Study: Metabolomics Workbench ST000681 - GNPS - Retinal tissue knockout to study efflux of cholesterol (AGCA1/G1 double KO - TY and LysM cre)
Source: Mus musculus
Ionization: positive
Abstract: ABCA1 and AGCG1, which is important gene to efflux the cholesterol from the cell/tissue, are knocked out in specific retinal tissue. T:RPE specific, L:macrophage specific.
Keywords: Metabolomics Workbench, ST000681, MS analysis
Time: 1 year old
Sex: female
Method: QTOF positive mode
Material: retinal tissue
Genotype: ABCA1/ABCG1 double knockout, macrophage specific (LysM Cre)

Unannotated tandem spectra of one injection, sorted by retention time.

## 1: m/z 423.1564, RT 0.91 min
mass:
119.0846 133.0653 135.0794 199.1103 207.0982 247.1346 251.1277 263.1279 343.1291 350.1060 365.1367 381.1130 397.2014 399.1819 399.1979 406.1658 414.2287 423.1571
RA:
4 2 5 1 1 2 1 12 3 1 3 5 38 1 1 2 16 100

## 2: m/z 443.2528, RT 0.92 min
mass:
59.0622 119.0859 263.1308 397.2039 414.2318 423.1581 443.2593
RA:
24 3 8 23 10 100 22

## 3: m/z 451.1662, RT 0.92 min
mass:
119.0854 175.0141 263.1285 331.1349 350.0993 377.0895 387.1946 395.1042 397.2019 414.2255 423.1588 434.1883 443.1165 443.2107 443.2554 451.1625
RA:
4 3 8 6 3 3 4 14 20 10 100 6 9 3 28 64

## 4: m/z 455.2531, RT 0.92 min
mass:
59.0624 175.0151 263.1264 331.1293 377.0862 381.1156 387.1932 395.1010 397.2029 414.2305 423.1560 433.1535 434.1829 443.1176 443.2609 451.1591 451.2139 455.2560
RA:
52 3 2 8 2 2 4 12 11 4 52 2 6 3 16 55 6 100

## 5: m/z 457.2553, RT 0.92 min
mass:
59.0625 119.0852 133.0994 135.0803 161.1317 331.1308 395.0988 397.2157 423.1564 443.2610 451.1630 455.1682 455.2546 457.2555
RA:
22 5 4 3 18 4 4 3 21 6 19 100 75 63

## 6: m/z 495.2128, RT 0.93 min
mass:
133.1020 161.1332 395.1063 423.1584 435.1588 443.2513 451.1629 451.2112 455.1678 455.2533 457.1685 457.2522 457.3265 495.2144
RA:
2 5 2 6 4 2 6 1 31 26 3 32 1 100

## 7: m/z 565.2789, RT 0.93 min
mass:
59.0628 423.1603 451.1586 455.1698 455.2548 457.2562 495.2158 509.2122 565.2795
RA:
5 4 4 15 15 18 100 4 33

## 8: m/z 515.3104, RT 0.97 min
mass:
59.0624 327.2029 439.1964 439.2501 457.2925 467.3391 484.2042 484.3071 484.3840 497.3034 498.3739 513.6721 515.3127
RA:
15 1 1 1 1 1 1 13 2 1 1 1 100

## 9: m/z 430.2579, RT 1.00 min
mass:
88.1121 119.0846 133.0635 256.2629 279.1234 318.1200 318.3000 413.2041 430.2571
RA:
27 3 8 24 4 5 100 11 31

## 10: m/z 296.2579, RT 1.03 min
mass:
121.0275 149.0226 150.0260 151.0278 205.0842 256.2615 274.2737 279.1602 296.2567
RA:
4 100 8 9 12 4 66 13 7

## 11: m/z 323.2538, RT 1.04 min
mass:
149.0223 150.0279 205.0873 256.2612 274.2727 279.1616 296.1985 296.2563 323.2517
RA:
100 3 14 5 62 18 4 10 8

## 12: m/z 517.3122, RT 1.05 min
mass:
59.0614 239.1486 274.2710 279.1582 292.9861 309.2477 323.2090 323.2656 341.0941 341.2640 358.1973 379.2380 379.3024 396.2557 396.3188 396.3316 435.1478 517.3174
RA:
16 23 30 9 17 9 19 10 39 8 17 8 40 68 16 11 13 100

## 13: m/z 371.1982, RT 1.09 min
mass:
59.0626 185.1322 299.2579 313.1459 321.2405 335.1265 337.1798 337.2151 351.0989 351.1996 371.1982
RA:
85 4 10 3 8 40 3 14 100 5 15

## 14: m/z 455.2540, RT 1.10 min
mass:
59.0625 119.0865 135.0801 281.1411 335.1238 351.0979 371.1982 391.1648 415.2128 432.2377 455.2558
RA:
35 7 17 12 11 19 6 12 100 17 26

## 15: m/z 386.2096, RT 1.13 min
mass:
119.0847 149.0225 159.0810 173.1304 201.1278 205.0867 215.1434 219.1375 263.2041 299.2217 300.2604 301.1429 313.1334 313.2721 317.1142 330.3376 369.1945 386.2100
RA:
15 91 9 9 8 29 11 17 4 4 9 43 100 7 50 4 16 17

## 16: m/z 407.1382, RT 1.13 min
mass:
149.0222 167.0348 205.0864 215.1431 219.1379 299.2280 301.1454 313.1222 313.1417 317.1157 369.2039 386.2078 386.3334 391.1530 391.1900 391.2386 391.2756 391.2916
RA:
100 17 10 27 16 11 47 40 59 53 23 29 10 14 35 16 19 10

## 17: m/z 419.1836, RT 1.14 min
mass:
149.0234 167.0328 205.0888 215.1443 219.1391 300.2587 301.1422 313.1308 317.1246 386.1927 391.1566 391.1855 391.2820 407.1459 407.1730 407.2094 407.2330 419.1811
RA:
18 3 5 3 6 4 13 33 9 3 5 10 12 20 6 6 5 100

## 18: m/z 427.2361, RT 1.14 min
mass:
59.0628 149.0251 201.1283 215.1431 301.1419 313.1333 317.1206 386.2106 391.1851 407.1281 407.1511 407.1984 407.2804 419.1845 419.3123 427.2392
RA:
25 10 3 3 8 21 8 8 8 3 16 5 9 100 6 23

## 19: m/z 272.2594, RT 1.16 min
mass:
59.0661 87.0455 192.1817 195.1061 212.2359 230.2445 234.1952 252.1566 252.2038 252.2220 255.1855 255.2308 269.1351 269.1830 269.2105 269.2225 269.2408 272.2556
RA:
8 32 25 9 79 100 14 11 37 20 8 48 9 21 25 15 32 81

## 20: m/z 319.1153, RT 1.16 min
mass:
191.1829 192.1791 212.2386 213.1282 230.1534 230.2483 252.2026 254.2038 255.2307 257.2689 269.1242 269.1837 269.1961 269.2155 269.2544 272.2154 272.2573 319.1156
RA:
5 5 51 13 5 56 16 8 43 5 8 8 11 12 11 5 100 55

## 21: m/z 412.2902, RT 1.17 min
mass:
59.0509 133.0640 199.0705 207.0997 208.1002 263.1279 299.1638 317.1115 332.3333 395.2652 397.1975 399.2457 399.3185 412.2892
RA:
4 3 20 12 4 16 25 7 7 10 97 100 4 7

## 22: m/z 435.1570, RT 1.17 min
mass:
119.0850 199.0722 199.1085 207.1013 245.1139 263.1240 263.1389 299.1619 317.1132 332.3373 382.2309 395.2673 397.2001 399.2059 399.2516 399.3324 412.2927 435.1557
RA:
2 6 2 4 2 3 4 12 3 3 2 7 45 12 38 4 10 100

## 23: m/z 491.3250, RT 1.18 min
mass:
184.0719 397.2018 399.2520 435.1559 448.3421 491.3210
RA:
7 8 6 33 100 36

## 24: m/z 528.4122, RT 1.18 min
mass:
133.0877 177.1135 184.0722 385.2786 387.2805 435.1601 447.1602 448.3441 476.3261 491.2629 491.3201 494.2515 494.3229 503.2409 503.3047 511.3755 520.2575 520.3399
RA:
5 4 76 6 34 30 4 100 4 6 61 6 21 19 4 5 5 74

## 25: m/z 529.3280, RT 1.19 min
mass:
59.0620 184.0721 250.1861 385.2737 386.2708 387.2791 388.2734 397.2076 399.2487 435.1527 435.1777 448.3412 491.1799 491.3259 494.3262 503.2352 511.3845 520.3380
RA:
39 52 6 14 10 57 12 9 7 30 8 100 9 72 31 11 22 94

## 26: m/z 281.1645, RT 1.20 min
mass:
121.0272 122.0308 135.1163 149.0211 150.0259 151.0270 191.1787 206.0862 207.0896 215.1771 221.0863 233.1879 251.1972 263.1246 263.1449 263.2309 268.2281 281.1666
RA:
6 4 6 77 87 100 45 7 9 4 5 14 57 5 6 5 15 19

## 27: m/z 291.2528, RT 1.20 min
mass:
123.0384 133.0641 149.0225 149.1309 150.0257 151.0276 191.1789 206.0858 207.0923 233.1890 251.1952 268.1676 268.2199 268.2347 281.1595 281.1793 281.1978 281.2534
RA:
5 8 63 4 97 100 28 9 14 13 43 11 5 7 13 6 9 8

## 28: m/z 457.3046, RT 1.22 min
mass:
59.0619 119.0867 135.0797 156.1414 161.1333 283.1802 291.1632 366.2408 423.3284 425.1429 425.2084 425.3136 425.3459 440.3098 440.3616 442.2448 442.2580 442.3495
RA:
53 6 8 6 19 5 10 7 20 10 8 28 11 25 21 12 8 100

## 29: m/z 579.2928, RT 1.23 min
mass:
184.0719 301.1396 544.3379 550.3302 568.3392
RA:
51 10 6 5 100

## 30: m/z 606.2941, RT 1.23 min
mass:
184.0724 301.1419 544.3398 550.3261 568.3387 606.2969
RA:
20 18 7 6 100 25

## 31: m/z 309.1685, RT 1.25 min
mass:
59.0622 133.0648 149.0206 157.1026 159.1178 193.1192 211.1142 213.2399 225.1298 231.1018 240.1493 249.1143 249.1673 255.1755 273.1760 273.2111 273.2688 292.2459
RA:
16 62 6 7 10 5 8 9 9 26 8 15 6 35 100 12 9 7

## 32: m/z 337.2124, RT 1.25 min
mass:
59.0625 119.0856 133.0678 149.0246 159.1151 231.1010 249.1111 249.1647 255.1723 273.1803 279.1743 297.1918 297.2467 309.1887 314.2085
RA:
100 12 4 4 3 6 3 11 4 18 10 3 4 4 8

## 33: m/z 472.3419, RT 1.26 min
mass:
119.0857 133.0646 147.0204 165.0309 243.0171 249.1596 263.1337 273.1770 279.1741 297.2402 337.2154 417.1627 432.1803 449.1875 449.2752 449.3482 455.2413 472.3417
RA:
24 4 4 4 17 5 4 9 5 4 11 7 12 37 4 100 24 21

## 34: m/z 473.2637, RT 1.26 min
mass:
59.0628 119.0859 243.0173 249.1632 273.1855 314.2253 432.1828 449.1866 449.2798 449.3458 455.2461 473.2657
RA:
53 4 4 2 3 2 2 12 3 34 12 100

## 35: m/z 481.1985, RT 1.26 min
mass:
449.1834 449.3508 455.2473 456.2501 472.3421 473.2663 473.3364 481.1985
RA:
8 16 5 4 7 100 3 55

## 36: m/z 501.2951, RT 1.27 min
mass:
59.0629 119.0857 135.0815 281.1353 415.2090 449.1868 449.3450 455.2435 471.2777 472.3482 473.2674 473.3170 473.3543 481.1990 488.1512 488.3007 488.3529 501.2933
RA:
64 6 7 6 23 11 22 8 29 10 100 5 6 80 5 19 5 80

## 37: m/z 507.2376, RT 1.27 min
mass:
59.0623 281.1414 415.2166 415.2375 449.1978 449.3513 456.2458 471.2719 472.3452 473.2630 481.2023 484.2788 488.2948 488.3575 501.2992 501.3953 501.4236 507.2404
RA:
15 7 20 4 9 13 12 20 8 83 65 5 14 5 100 5 7 19

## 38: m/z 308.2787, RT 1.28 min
mass:
57.0713 59.0515 73.0675 85.1025 89.0563 89.0620 101.0611 115.0771 119.0843 133.0875 139.1111 141.1268 141.1637 151.0963 273.2184 291.2509 291.2885
RA:
10 6 6 6 4 16 20 14 7 45 6 8 4 52 6 100 9

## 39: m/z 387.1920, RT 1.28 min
mass:
59.0631 88.1146 119.0853 133.0855 147.0812 151.0983 164.1101 175.0201 255.2096 291.1806 291.2518 291.2800 308.1968 308.2589 331.1301 370.1295 370.1939 387.1938
RA:
47 13 9 9 5 67 6 9 7 10 100 5 29 32 5 14 12 32

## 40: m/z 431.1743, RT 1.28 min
mass:
57.0716 59.0628 147.1176 151.0961 215.1357 223.0516 243.0155 279.1178 291.2551 308.2769 319.0536 331.1382 335.1848 375.1184 387.1433 387.1967 387.2313 431.1748
RA:
3 4 6 6 3 10 5 4 13 4 5 3 3 17 3 6 8 100

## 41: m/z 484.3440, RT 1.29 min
mass:
88.1130 223.0532 243.0174 279.1170 291.2483 319.0502 335.1749 375.1097 387.1946 387.2368 405.1672 431.1765 431.2476 431.2778 448.1762 465.2272 467.3357 484.3390
RA:
6 10 5 6 6 5 6 18 9 6 29 100 5 5 5 69 4 13

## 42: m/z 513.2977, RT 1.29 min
mass:
59.0626 223.0542 241.0647 319.0442 375.1133 387.1609 387.1894 387.2416 405.1698 431.1766 431.2744 453.1830 465.1718 465.2233 467.3312 484.3081 484.3596 513.2926
RA:
15 9 4 5 12 6 5 11 32 100 10 6 5 74 5 14 16 16

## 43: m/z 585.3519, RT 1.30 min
mass:
59.0620 385.2721 431.1782 465.2292 475.1265 505.2253 508.2809 526.2916 548.2772 548.4002 585.3558
RA:
5 100 4 5 3 9 7 92 25 6 28

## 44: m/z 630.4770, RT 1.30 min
mass:
133.0840 184.0720 385.2755 431.1747 451.1690 459.2838 505.2243 508.2876 526.2947 548.2715 585.2203 585.2474 585.3582 610.3480 610.4602 613.4401 630.4816
RA:
5 64 48 6 3 6 9 6 42 10 8 4 23 100 4 3 40

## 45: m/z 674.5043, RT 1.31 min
mass:
291.2343 385.2787 526.2947 610.3505 617.4315 630.4813 634.3716 634.4500 674.5119
RA:
5 8 11 21 20 15 10 100 29

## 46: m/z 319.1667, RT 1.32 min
mass:
59.0601 59.0673 121.0986 136.1221 174.1293 302.2210 319.1675
RA:
10 2 21 4 8 17 100

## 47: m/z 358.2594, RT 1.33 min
mass:
193.1223 221.1156 240.2670 253.1407 281.2113 309.2053 319.1677 332.3310 341.0951 358.2583
RA:
4 3 12 6 8 24 3 100 5 4

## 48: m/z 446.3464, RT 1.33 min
mass:
193.1220 221.1165 240.2673 253.1417 274.9732 281.2085 309.2044 319.1656 332.3295 341.0894 358.2576 358.3658
RA:
6 4 9 8 5 15 31 3 100 8 6 87

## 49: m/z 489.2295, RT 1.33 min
mass:
59.0620 119.0839 133.0643 135.0780 231.1010 233.1171 240.2671 249.1115 291.1625 309.1701 309.2074 332.3290 358.3689 425.2312 446.4104 460.2649 472.2746 489.2243
RA:
39 16 48 9 16 11 8 100 12 16 14 47 48 12 8 15 13 31

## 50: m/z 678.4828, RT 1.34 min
mass:
133.0847 177.1097 231.1012 247.2045 249.1098 291.2305 309.1687 332.3288 358.3673 446.2522 447.2596 472.2780 489.2274 489.3130 573.4011 590.3211 590.4233 661.4444
RA:
7 5 4 4 15 10 5 11 12 4 5 5 18 6 28 7 100 11

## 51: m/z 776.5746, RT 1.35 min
mass:
133.0848 177.1108 547.3321 590.4255 591.3572 678.4759 732.5480 759.5447 776.5741
RA:
4 4 10 5 12 9 62 2 100

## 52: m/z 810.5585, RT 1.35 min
mass:
591.3582 678.4796 732.5444 776.5737 810.5556
RA:
13 3 24 100 15

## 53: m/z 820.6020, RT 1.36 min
mass:
133.0857 177.1115 591.3555 635.3859 732.5464 776.5679 803.5743 810.5491 820.5983
RA:
4 3 5 9 11 55 2 26 100

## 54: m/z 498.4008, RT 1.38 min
mass:
133.0840 184.0724 239.1471 327.2017 393.3217 400.3421 478.3284 481.3692 496.3377 498.3956
RA:
6 100 5 10 6 44 5 7 97 36

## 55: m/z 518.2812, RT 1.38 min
mass:
88.1129 159.0629 184.0723 239.1480 327.2007 381.3026 393.3256 400.3412 441.3183 459.2473 478.3339 481.3769 496.3389 498.2764 498.3261 498.3534 498.4026 518.2828
RA:
10 11 50 5 21 9 7 39 4 4 7 13 100 4 9 9 45 5

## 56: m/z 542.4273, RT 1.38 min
mass:
133.0842 159.0666 184.0725 313.2731 327.2025 381.3001 400.3439 441.3287 459.2503 481.3744 496.3401 498.3436 498.3937 518.3007 518.3300 518.3624 525.3964 542.4291
RA:
12 16 46 9 24 25 44 11 13 19 100 24 57 23 21 14 31 87

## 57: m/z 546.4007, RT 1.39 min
mass:
133.0851 177.1107 184.0731 291.2286 327.2007 371.2252 381.3037 400.3402 459.2541 496.3382 498.3620 498.4023 518.3240 518.3752 525.4023 529.3771 542.4241 546.3983
RA:
7 5 22 7 4 6 5 14 6 27 4 16 13 5 11 27 45 100

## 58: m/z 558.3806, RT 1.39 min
mass:
177.1135 184.0733 247.2034 291.2294 371.2269 381.2986 400.3431 403.2370 481.3652 496.3432 498.3940 498.4249 518.3344 525.3969 529.3743 542.3854 542.4260 546.4001
RA:
4 16 4 7 4 5 5 6 5 17 9 4 8 8 32 4 28 100

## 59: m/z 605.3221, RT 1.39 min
mass:
59.0617 184.0727 291.2283 400.3385 403.2397 496.3445 498.3481 498.3959 498.4276 518.3292 525.3962 529.3762 542.4292 546.4019 558.3723 558.4066 558.4294 605.3212
RA:
19 9 9 6 6 25 5 9 4 11 7 38 27 100 11 6 10 65

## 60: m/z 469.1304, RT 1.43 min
mass:
177.1106 283.1731 285.1639 303.1847 313.2729 345.1947 349.1638 391.1356 403.4012 413.2677 413.3015 437.3499 447.1686 447.2891 454.1704 454.3022 454.3754 469.1301
RA:
13 32 11 21 16 20 14 13 20 26 12 45 91 19 100 40 73 37

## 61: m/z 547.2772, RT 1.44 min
mass:
59.0622 119.0838 133.0855 165.0913 184.0742 189.1632 291.2335 359.2066 454.1712 454.3707 473.2632 485.2871 485.3495 502.2561 502.2919 502.3748 530.3765 547.2781
RA:
10 6 7 6 10 6 13 19 11 9 100 10 51 7 8 88 17 25

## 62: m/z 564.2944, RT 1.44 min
mass:
119.0845 133.0635 184.0724 279.1156 291.2351 359.2048 413.1974 454.1721 454.3710 469.1263 473.2664 485.3466 502.3077 502.3718 530.3749 547.2675 547.3995 564.2927
RA:
50 11 10 6 6 12 10 9 9 6 55 31 8 45 16 100 54 28

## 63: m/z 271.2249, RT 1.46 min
mass:
69.0712 81.0718 117.0684 119.0805 149.0236 159.0750 159.1167 163.0587 205.0774 221.1376 236.1551 254.0191 257.2019
RA:
4 5 4 4 100 3 10 3 7 4 12 6 8

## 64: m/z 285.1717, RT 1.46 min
mass:
59.0639 67.0614 95.0903 116.9569 130.1084 142.0843 149.0220 159.0848 159.1180 173.0395 181.1483 183.1150 236.1377 271.1118 271.1536 271.2023 271.2412 271.2635
RA:
14 10 6 10 7 17 100 6 7 21 8 6 14 33 69 11 19 8

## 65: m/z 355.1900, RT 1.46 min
mass:
59.0629 119.0855 133.0660 149.0240 159.1177 187.1089 205.1097 271.1523 273.1778 279.0919 285.1703 303.1809 337.0924 337.1117 337.2132 337.2377 337.2690 355.1870
RA:
16 29 25 23 42 14 16 18 13 21 71 14 14 14 100 16 12 29

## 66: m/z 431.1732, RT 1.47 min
mass:
223.0556 249.1454 271.1494 271.2233 273.1869 301.1415 335.1814 337.1567 337.2129 355.1854 355.2247 355.2655 375.1198 383.2005 383.2298 383.2494 383.3305 431.1765
RA:
12 6 5 6 13 33 6 5 10 9 9 6 9 6 6 8 100 88

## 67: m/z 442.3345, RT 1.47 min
mass:
119.0868 135.0801 233.1722 273.1824 281.1395 301.1416 337.2242 375.1187 383.3294 415.2099 425.3144 431.1785 432.1758 432.2412 432.2863
RA:
8 17 4 3 13 4 3 5 22 100 7 26 7 19 4

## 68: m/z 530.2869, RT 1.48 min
mass:
165.0920 281.1432 291.2275 315.1826 375.1107 383.3321 389.2711 415.2146 425.3005 431.1746 431.2686 432.2448 441.2153 441.2466 441.3278 442.3479 458.3505 530.2942
RA:
8 11 8 32 7 15 14 100 13 25 10 18 8 9 59 10 66 16

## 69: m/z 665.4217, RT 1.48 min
mass:
133.0861 177.1131 415.2554 583.4438 600.4706 665.4255
RA:
4 3 31 4 100 46

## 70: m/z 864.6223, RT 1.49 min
mass:
415.2563 600.4740 665.4277 864.6292
RA:
23 95 100 22

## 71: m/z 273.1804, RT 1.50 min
mass:
57.0739 57.0799 59.0638 62.0626 71.0867 121.0637 124.0858 133.0644 133.1002 143.0654 143.0739 145.1002 189.0600 189.1234 189.1326 199.1295 231.1297 256.2317
RA:
15 6 19 7 18 12 6 100 6 10 10 10 17 19 52 16 13 76

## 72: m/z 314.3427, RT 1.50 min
mass:
149.0230 205.0846 273.1765 279.2311 297.2429 301.1404 314.3404
RA:
19 6 11 4 7 100 99

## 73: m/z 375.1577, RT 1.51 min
mass:
157.0984 173.0557 240.2670 301.1376 314.3409 317.1154 332.3313 341.0912 358.3678 375.1558
RA:
5 4 3 6 11 8 27 4 100 6

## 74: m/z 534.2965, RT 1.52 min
mass:
184.0722 332.3303 358.3670 475.2188 504.3444 522.3547 534.2988
RA:
80 6 22 7 5 100 68
